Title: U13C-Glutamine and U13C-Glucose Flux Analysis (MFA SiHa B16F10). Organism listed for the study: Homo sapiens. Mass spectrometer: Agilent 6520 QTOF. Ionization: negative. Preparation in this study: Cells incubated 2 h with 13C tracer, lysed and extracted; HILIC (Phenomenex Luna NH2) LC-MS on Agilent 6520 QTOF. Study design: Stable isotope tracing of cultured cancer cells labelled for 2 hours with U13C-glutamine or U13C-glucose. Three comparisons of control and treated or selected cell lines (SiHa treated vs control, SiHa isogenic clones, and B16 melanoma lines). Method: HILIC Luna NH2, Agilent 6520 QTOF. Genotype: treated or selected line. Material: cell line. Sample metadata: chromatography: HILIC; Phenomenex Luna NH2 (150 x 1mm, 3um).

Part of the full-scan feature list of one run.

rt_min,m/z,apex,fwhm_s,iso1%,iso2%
11.76,421.224,1.3e3,21,-,-
11.76,347.020,1.2e3,10,-,-
11.76,518.310,1.1e3,13,-,-
11.76,857.938,1.1e3,12,-,-
11.78,493.310,2.5e3,51,-,-
11.78,449.284,2.4e3,57,-,-
11.78,816.881,1.8e3,60,-,-
11.78,491.295,1.7e3,56,-,-
11.78,361.190,1.7e3,57,-,-
11.78,673.372,1.6e3,48,-,-
11.78,581.364,1.5e3,56,-,-
11.78,648.903,1.3e3,23,-,-
11.78,852.874,1.3e3,25,-,-
11.78,473.287,1.3e3,43,-,-
11.78,622.891,1.2e3,10,-,-
11.78,711.369,1.1e3,17,-,-
11.78,543.304,1.1e3,22,-,-
11.79,334.144,3.2e3,56,-,-
11.79,428.021,2.7e3,93,-,-
11.79,412.998,2.2e3,58,-,-
11.79,505.299,1.4e3,24,-,-
11.79,712.925,1.4e3,14,-,-
11.79,507.301,1.3e3,44,-,-
11.79,568.899,1.2e3,7,-,-
11.79,612.918,1.1e3,12,-,-
11.79,341.992,1.1e3,27,-,-
11.79,754.915,1.1e3,4,-,-
11.81,463.279,2.1e3,48,-,-
11.81,548.956,1.4e3,11,-,-
11.81,434.256,1.3e3,21,-,-
11.81,529.297,1.2e3,4,-,-
11.81,118.051,1.1e3,28,-,-
11.83,447.272,2.8e3,52,-,-
11.83,519.326,2.3e3,57,-,-
11.83,956.930,2.3e3,5,-,-
11.83,432.261,2.0e3,55,-,-
11.83,537.334,1.6e3,59,-,-
11.83,495.299,1.6e3,48,-,-
11.83,600.958,1.5e3,6,-,-
11.83,286.103,1.4e3,55,-,-
11.83,517.301,1.3e3,26,-,-
11.83,525.309,1.2e3,18,-,-
11.83,402.984,1.1e3,10,-,-
11.84,377.189,2.3e3,56,-,-
11.84,626.916,2.2e3,35,-,-
11.84,628.891,2.1e3,11,-,-
11.84,476.293,1.7e3,25,-,-
11.84,477.288,1.7e3,53,-,-
11.84,720.939,1.5e3,41,-,-
11.84,261.128,1.5e3,34,-,-
11.84,306.151,1.5e3,16,-,-
11.84,548.951,1.5e3,53,-,-
11.84,814.882,1.4e3,13,-,-
11.84,735.377,1.3e3,41,-,-
11.84,359.122,1.1e3,13,-,-
11.84,878.935,1.1e3,11,-,-
11.86,259.115,3.3e3,30,-,-
11.86,792.898,3.3e3,28,-,-
11.86,202.052,1.8e3,23,-,-
11.86,234.080,1.6e3,24,-,-
11.86,533.312,1.5e3,17,-,-
11.86,615.984,1.5e3,68,-,-
11.86,623.378,1.2e3,18,-,-
11.86,896.883,1.1e3,25,-,-
11.88,518.959,1.2e3,72,-,-
11.88,681.940,1.1e3,24,-,-
11.88,546.907,1.1e3,16,-,-
11.88,645.360,1.1e3,11,-,-
11.89,732.891,2.2e3,36,54,-
11.89,708.901,1.8e3,23,-,-
11.89,1001.904,1.5e3,11,-,-
11.89,599.947,1.1e3,18,-,-
11.91,956.938,2.6e3,19,-,-
11.91,392.289,1.8e3,6,-,-
11.91,406.238,1.2e3,7,-,-
11.93,330.997,1.9e3,72,-,-
11.93,320.972,1.3e3,7,-,-
11.94,610.947,1.5e3,18,-,-
11.94,235.108,1.2e3,12,-,-
11.94,392.282,1.1e3,12,-,-
11.94,868.886,1.1e3,17,-,-
11.94,764.855,1.1e3,13,-,-
11.96,248.053,1.7e3,19,-,-
11.96,705.980,1.6e3,25,-,-
11.96,634.919,1.2e3,45,-,-
11.96,756.862,1.1e3,6,-,-
11.98,650.891,1.8e3,38,64,79
11.98,642.961,1.4e3,12,-,-
11.98,850.877,1.2e3,26,-,-
11.99,412.997,2.1e3,51,-,-
11.99,560.965,1.7e3,11,-,-
11.99,468.941,1.7e3,30,-,-
11.99,600.236,1.6e3,15,-,-
11.99,739.990,1.3e3,7,-,-
12.01,686.929,2.0e3,23,-,-
12.01,622.901,1.4e3,10,-,-
12.01,402.991,1.2e3,13,-,-
12.01,600.930,1.1e3,19,-,-
12.01,572.927,1.1e3,13,-,-
12.04,411.990,3.5e3,112,-,-
12.04,768.901,1.2e3,14,-,-
12.06,816.868,1.6e3,26,-,-
12.06,336.960,1.2e3,22,-,-
12.06,484.984,1.2e3,19,-,-
12.08,544.927,2.1e3,45,-,-
12.08,630.945,1.6e3,11,-,-
12.08,474.938,1.4e3,23,-,-
12.08,711.896,1.1e3,12,-,-
12.09,546.905,1.2e3,9,-,-
12.11,314.965,1.5e3,82,-,-
12.13,195.054,1.6e3,18,-,-
12.14,732.879,2.0e3,17,-,-
12.14,59.085,1.7e3,46,-,-
12.14,177.983,1.4e3,13,-,-
12.16,628.891,2.1e3,23,-,-
12.16,466.954,1.4e3,41,-,-
12.16,798.927,1.4e3,10,-,-
12.16,451.159,1.2e3,23,-,-
12.18,650.878,1.7e3,30,-,-
12.18,232.924,1.6e3,13,-,-
12.18,157.122,1.5e3,27,-,-
12.18,999.909,1.2e3,16,-,-
12.18,786.882,1.2e3,5,-,-
12.18,195.083,1.1e3,5,-,-
12.18,681.945,1.1e3,7,-,-
12.19,544.919,2.1e3,19,-,-
12.19,548.956,1.7e3,15,-,-
12.19,359.099,1.3e3,8,-,-
12.23,734.872,2.2e3,27,-,-
12.23,630.935,1.2e3,8,-,-
12.23,501.116,1.1e3,29,-,-
12.24,165.042,1.2e3,15,-,-
12.26,337.108,1.6e3,9,-,-
12.26,528.951,1.2e3,17,-,-
12.26,706.837,1.1e3,11,-,-
12.28,451.982,1.4e3,65,-,-
12.28,170.056,1.2e3,20,-,-
12.29,657.988,1.2e3,12,-,-
12.29,704.888,1.2e3,6,-,-
12.31,396.970,2.0e3,114,-,-
12.31,632.940,1.6e3,19,-,-
12.31,165.040,1.3e3,23,-,-
12.31,518.961,1.1e3,43,-,-
12.33,337.111,2.1e3,42,-,-
12.33,550.938,1.7e3,26,-,-
12.33,462.929,1.6e3,93,-,-
12.33,526.976,1.6e3,15,-,-
12.33,708.889,1.1e3,15,-,-
12.34,652.867,2.0e3,19,-,-
12.34,880.025,1.1e3,5,-,-
12.36,257.047,1.9e3,40,-,-
12.36,638.933,1.6e3,11,-,-
12.36,622.893,1.4e3,17,-,-
12.36,152.031,1.4e3,20,-,-
12.36,384.952,1.4e3,99,-,-
12.36,674.850,1.1e3,28,-,-
12.38,177.985,2.1e3,57,-,-
12.38,638.942,1.7e3,58,-,-
12.38,732.871,1.5e3,15,-,-
12.38,716.914,1.3e3,5,-,-
12.38,610.941,1.1e3,9,-,-
12.39,626.898,1.3e3,7,-,-
12.39,320.967,1.2e3,13,-,-
12.41,329.987,2.6e3,135,-,-
12.41,556.940,2.1e3,52,-,-
12.41,419.112,1.9e3,36,-,-
12.41,277.089,1.8e3,12,-,-
12.41,211.080,1.1e3,8,-,-
12.41,436.962,1.1e3,26,-,-
12.43,441.126,3.4e3,41,-,-
12.43,462.922,1.5e3,20,-,-
12.43,570.869,1.2e3,7,-,-
12.43,592.852,1.1e3,15,-,-
12.44,359.095,1.6e3,22,-,-
12.44,734.864,1.6e3,25,-,-
12.44,247.984,1.5e3,86,-,-
12.44,443.123,1.4e3,26,-,-
12.46,544.910,1.8e3,20,-,-
12.46,572.908,1.1e3,9,-,-
12.48,221.053,2.9e3,26,-,-
12.48,540.889,1.5e3,8,-,-
12.48,156.950,1.4e3,16,-,-
12.48,314.964,1.4e3,8,-,-
12.49,474.940,2.8e3,55,-,-
12.51,257.049,1.8e3,18,-,-
12.51,232.958,1.7e3,7,-,-
12.51,178.982,1.6e3,67,-,-
12.51,568.880,1.5e3,29,-,-
12.51,570.873,1.3e3,6,-,-
12.53,195.082,3.3e3,42,-,-
12.53,232.925,3.2e3,11,-,-
12.53,308.099,1.6e3,22,-,-
12.53,178.058,1.4e3,56,-,-
12.53,118.049,1.1e3,31,-,-
12.56,386.938,1.9e3,87,-,-
12.56,458.906,1.7e3,22,-,-
12.56,594.814,1.6e3,15,-,-
12.56,546.878,1.5e3,17,-,-
12.56,568.872,1.3e3,12,-,-
12.58,544.902,1.3e3,7,-,-
12.58,570.861,1.2e3,8,-,-
12.58,442.133,1.2e3,29,-,-
12.58,574.898,1.1e3,16,-,-
12.59,99.007,2.5e3,148,-,-
12.61,289.067,1.3e3,18,-,-
12.61,652.854,1.3e3,9,-,-
12.63,277.096,1.3e3,8,-,-
12.63,314.958,1.1e3,9,-,-
12.64,336.961,1.6e3,81,-,-
12.64,380.929,1.3e3,27,-,-
12.66,183.006,1.7e3,138,-,-
12.66,464.904,1.5e3,29,-,-
12.68,302.949,2.1e3,63,-,-
12.68,410.893,1.3e3,19,-,-
12.69,224.019,1.3e3,14,-,-
12.69,211.080,1.2e3,8,-,-
12.69,369.980,1.2e3,62,-,-
12.73,289.065,1.6e3,42,-,-
12.73,492.896,1.3e3,36,-,-
12.73,288.085,1.2e3,18,-,-
12.73,314.962,1.1e3,10,-,-
12.74,277.091,1.2e3,11,-,-
12.74,544.906,1.2e3,5,-,-
12.76,392.937,3.5e3,55,-,-
12.76,174.058,1.2e3,48,-,-
12.78,289.062,1.4e3,15,-,-
12.78,320.967,1.2e3,15,-,-
12.78,352.864,1.1e3,16,-,-
12.79,358.888,1.6e3,14,-,-
12.79,628.866,1.2e3,16,-,-
12.79,652.845,1.2e3,15,-,-
12.81,570.854,1.3e3,19,-,-
12.83,304.935,1.7e3,44,-,-
12.83,464.890,1.1e3,12,-,-
12.83,235.179,1.1e3,6,-,-
12.83,354.956,1.1e3,20,-,-
12.84,522.922,1.3e3,6,-,-
12.84,416.894,1.3e3,27,-,-
12.84,320.961,1.1e3,33,-,-
12.84,339.048,1.1e3,14,-,-
12.86,262.935,1.3e3,18,-,-
12.91,462.919,1.3e3,10,-,-
12.91,391.284,1.2e3,7,-,-
12.91,193.049,1.2e3,9,-,-
12.93,180.952,1.7e3,65,-,-
12.93,288.969,1.1e3,41,-,-
12.96,238.957,1.8e3,71,-,-
12.96,640.777,1.1e3,24,-,-
12.98,292.893,1.3e3,24,-,-
12.99,162.962,1.3e3,26,-,-
13.01,258.986,3.4e3,164,-,-
13.01,594.795,1.8e3,26,-,-
13.03,824.724,2.3e3,27,-,-
13.04,440.943,2.0e3,20,-,-
13.04,368.888,1.5e3,8,-,-
13.08,562.808,1.5e3,37,-,-
13.08,193.054,1.3e3,56,-,-
13.09,340.989,1.9e3,12,-,-
13.09,328.894,1.6e3,33,-,-
13.09,556.796,1.3e3,22,-,-
13.09,450.833,1.1e3,13,-,-
13.11,94.981,2.9e3,88,-,-
13.11,257.045,1.6e3,33,-,-
13.13,376.905,2.9e3,58,-,-
13.13,434.856,2.4e3,38,-,-
13.13,540.824,1.9e3,24,-,-
13.13,930.689,1.7e3,33,-,-
13.13,304.931,1.6e3,17,-,-
13.13,718.757,1.3e3,26,-,-
13.13,288.965,1.1e3,8,-,-
13.13,286.899,1.1e3,6,-,-
13.14,333.060,3.1e3,18,-,-
13.14,488.834,1.1e3,26,-,-
13.14,458.905,1.1e3,16,-,-
13.16,512.832,2.2e3,37,-,-
13.16,222.931,1.7e3,45,-,-
13.16,546.833,1.4e3,11,-,-
13.18,177.984,2.2e3,29,-,-
13.18,534.813,1.6e3,41,-,-
13.18,428.851,1.4e3,41,-,-
13.18,336.905,1.4e3,68,-,-
13.18,416.893,1.4e3,17,-,-
13.19,506.834,2.7e3,35,-,-
13.19,440.868,2.5e3,26,-,-
13.19,612.796,2.3e3,35,-,-
13.19,350.868,1.2e3,30,-,-
13.21,352.861,1.4e3,47,-,-
13.21,350.872,1.2e3,23,-,-
13.21,322.888,1.1e3,30,-,-
13.21,221.055,1.1e3,8,-,-
13.26,162.963,1.7e3,16,-,-
13.26,155.946,1.6e3,79,-,-
13.28,164.973,2.7e3,72,-,-
13.28,255.233,2.3e3,258,-,-
13.28,474.923,1.5e3,12,-,-
13.31,236.016,2.4e3,17,-,-
13.31,471.905,1.7e3,18,28,-
13.31,239.023,1.2e3,16,-,-
13.33,236.014,2.5e3,20,-,-
13.34,365.943,2.1e3,17,-,-
13.34,299.969,1.6e3,17,-,-
13.34,213.085,1.1e3,28,-,-
13.36,405.935,1.6e3,11,-,-
13.36,197.013,1.2e3,16,-,-
13.36,367.948,1.2e3,11,-,-
13.36,238.022,1.1e3,17,-,-
13.36,302.965,1.1e3,13,-,-
13.38,259.977,3.1e3,16,-,-
13.38,136.043,2.4e3,16,-,-
13.38,274.993,1.7e3,7,-,-
13.38,405.932,1.5e3,15,-,-
13.38,358.006,1.1e3,23,-,-
13.39,155.013,2.1e3,18,-,-
13.39,158.025,1.7e3,14,-,-
13.39,303.074,1.4e3,15,-,-
13.39,355.999,1.3e3,8,-,-
13.39,325.052,1.2e3,12,-,-
13.39,152.935,1.1e3,61,-,-
13.39,178.980,1.1e3,25,-,-
13.41,156.019,3.0e3,19,-,-
13.41,194.005,1.8e3,17,-,-
13.41,303.070,1.4e3,15,-,-
13.41,279.011,1.4e3,19,-,-
13.41,486.924,1.1e3,5,-,-
13.43,154.056,1.8e3,16,-,-
13.44,301.064,1.8e3,9,-,-
13.44,348.036,1.6e3,16,-,-
13.44,208.065,1.5e3,8,-,-
13.44,290.028,1.5e3,12,-,-
13.44,347.038,1.5e3,15,-,-
13.44,304.075,1.4e3,9,-,-
13.44,317.999,1.3e3,11,-,-
13.44,349.050,1.1e3,7,-,-
13.46,274.995,2.8e3,26,-,-
13.46,465.007,1.5e3,18,-,-
13.46,383.969,1.5e3,27,-,-
13.46,323.047,1.2e3,15,-,-
13.46,488.933,1.1e3,10,-,-
13.46,349.043,1.1e3,8,-,-
13.48,381.963,3.2e3,27,-,-
13.48,285.997,3.0e3,18,-,-
13.48,363.056,2.7e3,15,-,-
13.48,305.075,1.4e3,7,-,-
13.48,403.051,1.4e3,17,-,-
13.48,402.049,1.3e3,18,-,-
13.49,252.038,3.1e3,21,-,-
13.49,286.978,3.1e3,16,-,-
13.49,131.045,2.8e3,18,-,-
13.49,315.081,2.5e3,15,-,-
13.49,487.927,2.1e3,28,-,-
13.49,228.048,1.9e3,19,-,-
13.49,401.043,1.9e3,14,-,-
13.49,342.078,1.8e3,10,-,-
13.49,338.065,1.5e3,16,-,-
13.49,321.098,1.3e3,16,-,-
13.49,468.022,1.3e3,19,-,-
13.49,255.042,1.2e3,5,-,-
13.49,341.989,1.1e3,19,-,-
13.51,277.002,3.6e3,27,-,-
13.51,362.055,2.8e3,14,-,-
13.51,337.063,2.2e3,17,-,-
13.51,129.039,2.0e3,17,-,-
13.51,251.049,1.8e3,12,-,-
13.51,467.012,1.7e3,16,-,-
13.51,343.085,1.6e3,7,-,-
13.51,422.960,1.5e3,27,-,-
13.51,574.988,1.4e3,16,-,-
13.51,365.065,1.4e3,11,-,-
13.51,307.979,1.3e3,15,-,-
13.53,485.920,2.9e3,27,43,-
13.53,211.030,2.5e3,19,-,-
13.53,318.091,2.4e3,15,-,-
13.53,360.045,1.9e3,13,-,-
13.53,316.993,1.8e3,23,-,-
13.53,290.023,1.7e3,9,-,-
13.53,467.016,1.6e3,11,-,-
13.53,399.034,1.6e3,17,-,-
13.53,404.052,1.3e3,17,-,-
13.53,509.012,1.3e3,17,-,-
13.53,322.103,1.1e3,13,-,-
13.54,359.043,3.1e3,15,-,-
13.54,319.094,2.9e3,16,-,-
13.54,339.071,2.8e3,15,-,-
13.54,341.073,2.5e3,14,-,-
13.54,340.074,2.3e3,14,-,-
13.54,320.098,2.1e3,12,-,-
13.54,288.001,1.9e3,21,-,-
13.54,209.023,1.7e3,24,-,-
13.54,505.000,1.3e3,15,-,-
13.54,345.079,1.3e3,6,-,-
13.54,230.055,1.2e3,21,-,-
13.54,470.025,1.1e3,20,-,-
13.56,364.061,2.3e3,13,-,-
13.56,253.037,2.2e3,17,-,-
13.56,212.032,1.6e3,24,-,-
13.56,316.085,1.6e3,8,-,-
13.56,289.062,1.4e3,8,-,-
13.56,507.006,1.3e3,18,-,-
13.56,336.116,1.2e3,18,-,-
13.56,231.059,1.2e3,16,-,-
